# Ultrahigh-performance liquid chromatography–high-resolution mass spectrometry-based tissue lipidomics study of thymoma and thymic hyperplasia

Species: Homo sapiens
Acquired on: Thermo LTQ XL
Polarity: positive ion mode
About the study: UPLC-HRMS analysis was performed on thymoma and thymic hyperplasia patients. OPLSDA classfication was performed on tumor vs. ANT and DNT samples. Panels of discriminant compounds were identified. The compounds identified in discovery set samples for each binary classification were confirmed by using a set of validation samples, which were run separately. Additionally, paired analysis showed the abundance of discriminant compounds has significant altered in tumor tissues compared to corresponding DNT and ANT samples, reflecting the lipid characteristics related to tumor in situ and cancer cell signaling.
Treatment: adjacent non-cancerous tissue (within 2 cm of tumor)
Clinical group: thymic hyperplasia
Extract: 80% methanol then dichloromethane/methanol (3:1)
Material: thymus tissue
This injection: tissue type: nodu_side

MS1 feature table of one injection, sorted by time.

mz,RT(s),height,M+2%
199.983,997,1.2e4,-
250.956,998,1.7e4,-
863.793,998,1.6e4,-
385.341,998,1.1e4,-
102.757,999,9.7e4,-
102.869,999,5.7e4,-
914.815,999,3.8e4,-
929.754,999,2.1e4,-
976.829,999,1.6e4,-
102.981,999,1.2e4,-
912.800,1000,4.2e4,-
163.003,1000,1.6e4,-
163.115,1000,1.4e4,-
385.359,1002,1.1e4,-
827.710,1003,2.7e4,-
843.684,1003,1.6e4,-
104.070,1003,1.3e4,-
878.810,1004,3.4e4,-
848.692,1004,2.4e4,-
1189.068,1004,1.2e4,-
853.725,1005,5.9e4,-
874.638,1005,4.2e4,-
874.620,1005,3.8e4,-
849.805,1005,3.6e4,-
212.196,1005,1.8e4,-
900.743,1006,5.1e4,-
900.726,1006,4.7e4,-
199.992,1006,4.3e4,-
900.888,1006,4.1e4,-
903.840,1006,3.7e4,-
225.203,1006,2.4e4,-
799.961,1006,2.2e4,-
849.722,1006,2.0e4,-
916.807,1006,2.0e4,-
874.503,1006,1.9e4,-
900.910,1006,1.8e4,-
221.916,1006,1.2e4,-
797.742,1006,7.7e4,-
875.847,1006,6.1e4,-
218.700,1006,5.6e4,-
218.950,1006,3.1e4,-
918.809,1006,2.7e4,-
273.494,1006,2.6e4,-
870.704,1006,2.1e4,-
1045.852,1006,2.0e4,-
875.098,1006,1.9e4,-
218.825,1006,1.8e4,-
225.454,1006,1.5e4,-
198.037,1006,1.5e4,-
618.510,1006,1.4e4,-
241.607,1006,1.4e4,-
383.335,1006,1.2e4,-
432.237,1006,1.1e4,-
848.814,1007,8.4e4,16
198.119,1007,6.4e4,-
930.837,1007,5.5e4,-
199.990,1007,4.4e4,-
875.884,1007,3.9e4,-
384.338,1007,3.3e4,-
905.824,1007,3.2e4,-
875.676,1007,3.2e4,-
874.542,1007,2.5e4,-
875.120,1007,2.5e4,-
429.529,1007,2.1e4,-
944.827,1007,1.9e4,-
875.089,1007,1.7e4,-
339.337,1007,1.7e4,-
198.199,1007,1.7e4,-
848.898,1007,1.6e4,-
938.813,1007,1.6e4,-
601.460,1007,1.4e4,-
875.571,1007,1.3e4,-
241.611,1007,1.2e4,-
601.487,1007,1.2e4,-
1180.922,1007,1.2e4,-
844.690,1007,1.1e4,-
905.754,1008,1.0e5,-
283.742,1008,7.3e4,-
848.802,1008,6.2e4,-
921.728,1008,6.2e4,-
874.661,1008,5.6e4,-
875.905,1008,3.4e4,-
874.530,1008,2.9e4,-
728.636,1008,2.7e4,-
966.435,1008,2.2e4,-
874.512,1008,1.9e4,-
198.117,1009,5.9e4,-
900.855,1009,5.3e4,-
199.987,1009,3.7e4,-
796.739,1010,1.1e5,-
869.700,1010,3.5e4,-
822.721,1010,1.5e4,-
942.848,1010,1.2e4,-
954.843,1011,2.6e4,-
429.523,1011,2.4e4,-
966.421,1011,1.5e4,-
102.981,1012,3.4e4,-
978.847,1012,1.5e4,-
413.381,1012,1.2e4,-
914.814,1013,5.9e4,-
